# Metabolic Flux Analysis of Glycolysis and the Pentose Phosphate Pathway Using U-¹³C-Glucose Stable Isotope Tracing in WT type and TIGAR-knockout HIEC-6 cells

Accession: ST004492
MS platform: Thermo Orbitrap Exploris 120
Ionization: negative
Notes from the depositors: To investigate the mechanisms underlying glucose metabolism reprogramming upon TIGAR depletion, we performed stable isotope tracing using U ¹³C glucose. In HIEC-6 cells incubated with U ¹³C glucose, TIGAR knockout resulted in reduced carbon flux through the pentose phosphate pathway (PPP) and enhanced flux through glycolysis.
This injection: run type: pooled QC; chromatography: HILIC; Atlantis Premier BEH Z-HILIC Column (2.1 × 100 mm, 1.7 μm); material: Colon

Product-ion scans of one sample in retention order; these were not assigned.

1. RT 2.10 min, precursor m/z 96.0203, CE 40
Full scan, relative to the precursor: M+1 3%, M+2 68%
{"msms": {"96.020": 100}}

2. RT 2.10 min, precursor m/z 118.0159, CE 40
{"msms": {"64.007": 4, "66.010": 7, "74.025": 3, "90.010": 31, "100.926": 53, "118.016": 100}}

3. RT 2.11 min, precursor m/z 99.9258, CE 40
{"msms": {"94.791": 5, "99.926": 100}}

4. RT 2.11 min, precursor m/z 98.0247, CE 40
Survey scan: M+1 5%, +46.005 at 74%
{"msms": {"55.304": 9, "56.912": 11, "78.255": 10, "98.025": 100}}

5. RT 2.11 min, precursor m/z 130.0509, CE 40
{"msms": {"51.387": 96, "59.774": 100}}

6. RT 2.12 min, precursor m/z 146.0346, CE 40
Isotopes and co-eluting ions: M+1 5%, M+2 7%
{"msms": {"61.988": 74, "66.010": 100, "74.005": 7, "92.013": 24, "118.016": 28, "119.024": 21, "119.036": 6, "146.036": 85}}

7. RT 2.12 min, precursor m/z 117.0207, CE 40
{"msms": {"99.926": 100, "117.021": 22}}

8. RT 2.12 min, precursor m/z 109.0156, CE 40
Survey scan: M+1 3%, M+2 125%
{"msms": {"66.010": 6, "76.926": 4, "109.016": 100}}

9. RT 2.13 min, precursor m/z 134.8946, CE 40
{"msms": {"66.010": 2, "93.020": 1, "99.926": 5, "108.032": 1, "134.895": 100}}

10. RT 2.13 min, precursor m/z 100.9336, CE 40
{"msms": {"73.000": 1, "83.931": 3, "100.934": 100}}

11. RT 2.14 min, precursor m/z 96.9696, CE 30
{"msms": {"72.926": 19, "78.959": 100, "96.970": 92}}

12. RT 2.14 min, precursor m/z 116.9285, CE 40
{"msms": {"66.010": 12, "90.010": 41, "100.926": 100, "101.924": 10}}

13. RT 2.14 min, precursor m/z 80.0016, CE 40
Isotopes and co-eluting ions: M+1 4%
{"msms": {"53.505": 3, "59.421": 3, "63.136": 3, "80.002": 100}}

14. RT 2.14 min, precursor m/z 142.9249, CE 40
{"msms": {"59.014": 4, "100.934": 3, "142.925": 100}}

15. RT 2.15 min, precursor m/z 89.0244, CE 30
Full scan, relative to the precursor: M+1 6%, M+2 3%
{"msms": {"53.583": 3, "89.025": 100}}

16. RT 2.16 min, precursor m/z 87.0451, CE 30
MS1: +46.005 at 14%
{"msms": {"57.709": 33, "68.903": 30, "87.045": 100}}

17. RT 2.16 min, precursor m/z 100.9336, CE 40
{"msms": {"100.926": 100}}

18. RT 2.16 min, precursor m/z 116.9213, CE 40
{"msms": {"73.029": 2, "99.926": 100, "100.926": 4}}

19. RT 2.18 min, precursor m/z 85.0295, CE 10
{"msms": {"57.993": 16, "85.030": 100}}

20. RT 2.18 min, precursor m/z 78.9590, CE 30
{"msms": {"57.662": 22, "78.959": 100}}

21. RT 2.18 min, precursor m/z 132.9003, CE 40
{"msms": {"92.961": 4, "100.934": 6, "115.921": 29, "132.900": 100}}

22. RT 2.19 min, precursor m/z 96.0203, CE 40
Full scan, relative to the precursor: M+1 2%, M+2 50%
{"msms": {"61.586": 2, "68.658": 2, "70.511": 2, "73.964": 2, "81.619": 2, "96.020": 100}}

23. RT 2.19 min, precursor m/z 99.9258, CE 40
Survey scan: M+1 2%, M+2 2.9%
{"msms": {"58.295": 4, "77.825": 4, "99.926": 100}}

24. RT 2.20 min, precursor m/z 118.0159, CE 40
{"msms": {"66.010": 10, "74.025": 4, "90.010": 33, "100.926": 58, "118.016": 100}}

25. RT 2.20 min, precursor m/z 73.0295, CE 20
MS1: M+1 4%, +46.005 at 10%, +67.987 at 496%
{"msms": {"51.653": 97, "59.189": 94, "66.993": 96, "67.574": 100}}

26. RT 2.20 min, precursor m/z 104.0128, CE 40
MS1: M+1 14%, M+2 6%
{"msms": {"53.224": 7, "65.896": 5, "104.013": 100}}

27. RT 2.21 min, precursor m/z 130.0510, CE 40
{"msms": {"50.398": 83, "63.453": 74, "79.261": 100, "79.267": 90, "97.368": 83, "98.061": 94}}

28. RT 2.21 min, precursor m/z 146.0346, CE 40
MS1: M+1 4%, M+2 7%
{"msms": {"61.988": 60, "66.010": 100, "92.013": 12, "118.017": 16, "119.024": 28, "120.852": 5, "146.036": 69}}

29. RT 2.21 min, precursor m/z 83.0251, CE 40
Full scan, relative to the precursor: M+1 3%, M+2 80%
{"msms": {"82.955": 7, "83.013": 19, "83.025": 100, "83.051": 6}}

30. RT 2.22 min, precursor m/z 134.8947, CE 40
{"msms": {"66.010": 4, "93.021": 1, "99.926": 5, "108.032": 1, "134.895": 100}}
